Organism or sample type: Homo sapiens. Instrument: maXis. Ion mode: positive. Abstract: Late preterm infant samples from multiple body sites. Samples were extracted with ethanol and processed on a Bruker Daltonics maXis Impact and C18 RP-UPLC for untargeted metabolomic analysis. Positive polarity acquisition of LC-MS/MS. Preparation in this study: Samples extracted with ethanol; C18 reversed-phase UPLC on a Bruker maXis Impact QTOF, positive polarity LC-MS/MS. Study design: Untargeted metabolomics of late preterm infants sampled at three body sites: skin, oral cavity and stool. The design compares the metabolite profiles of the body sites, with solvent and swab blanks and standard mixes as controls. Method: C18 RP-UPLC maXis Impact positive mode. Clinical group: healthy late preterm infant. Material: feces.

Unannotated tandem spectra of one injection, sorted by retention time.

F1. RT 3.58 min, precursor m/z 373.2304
strong (>30%): 109.1037 135.1201 175.1524 193.1634 211.1741
medium (5-30%): 89.0618 95.0877 107.0881 119.0888 121.1042 123.0837 123.1198 133.1042 137.0996 149.0634 149.1353 151.1161 151.1513

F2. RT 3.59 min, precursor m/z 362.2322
strong (>30%): 73.0311 89.0620 105.0355 133.0896 163.0800
medium (5-30%): 87.0468 102.0690 107.0513 111.0750 124.0822 125.0990 135.0851 137.0626 147.0461 153.0960 167.0742 177.1177 273.1284

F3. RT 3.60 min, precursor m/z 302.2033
strong (>30%): 107.0520 108.0547 209.1225
medium (5-30%): 97.0672 123.0842 125.0626 133.0680 141.0941 145.1043 149.0986 163.1157 167.1124 189.1323 191.1119 207.1444 231.1409 249.1545 267.1643

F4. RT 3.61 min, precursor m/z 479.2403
strong (>30%): 107.0515 187.1164
medium (5-30%): 108.0555 121.0670 133.0676 145.0682 147.0840 149.0628 161.0998 173.0638 281.1604
weak (<5%): 126.0255 131.0516 134.0706 148.0877 157.0673 173.1004 188.1185

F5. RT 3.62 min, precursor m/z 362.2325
strong (>30%): 163.0793 255.1188 273.1305 283.1160 301.1268
medium (5-30%): 105.0362 185.1116 199.0923 199.1288 200.0973 213.1069 227.1230 228.0939 241.1039 271.1136 274.1337 302.1299 333.1545

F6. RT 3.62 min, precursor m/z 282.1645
strong (>30%): 107.0517 133.0679 147.0831
medium (5-30%): 98.9771 105.0715 108.0557 121.0672 134.0704 145.0682 148.0881 161.1007 187.1159 225.0517
weak (<5%): 93.0722 146.0746 149.0982 159.0850 173.0999

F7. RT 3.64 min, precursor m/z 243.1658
strong (>30%): 93.0714 121.1048
medium (5-30%): 67.0565 79.0567 81.0725 91.0548 95.0877 97.0668 107.0508 107.0874 119.0881 123.0842 131.0872 135.1196 139.1148 145.1051 149.1006 163.1159

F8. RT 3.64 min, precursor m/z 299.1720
strong (>30%): 107.0516 209.1229
medium (5-30%): 99.0464 111.0471 111.0829 123.0822 125.0630 133.0696 135.0849 135.1208 145.1050 149.0997 153.1322 161.1002 163.1143 191.1117 211.0818 237.0986

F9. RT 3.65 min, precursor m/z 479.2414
strong (>30%): 107.0516 187.1164
medium (5-30%): 108.0554 133.0679 137.0636 147.0837 149.0619 161.1001 162.0267 175.1149 189.0962 225.1541 265.1459 267.1644 281.1602 283.1776 297.1533 477.2814

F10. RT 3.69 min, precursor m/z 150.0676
strong (>30%): 105.0380
medium (5-30%): 77.0415 95.0523 106.0417
weak (<5%): 150.0669

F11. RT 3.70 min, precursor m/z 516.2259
strong (>30%): 281.2349
medium (5-30%): 126.0260 133.1053 145.1050 147.1199 149.1365 157.1059 159.1225 161.1367 213.1699 255.2183 279.2201 282.2377 297.2313 307.1597 353.2569 379.2058 500.2299

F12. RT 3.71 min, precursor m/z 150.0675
strong (>30%): 95.0521 105.0380
medium (5-30%): 77.0414 106.0418
weak (<5%): 96.0552
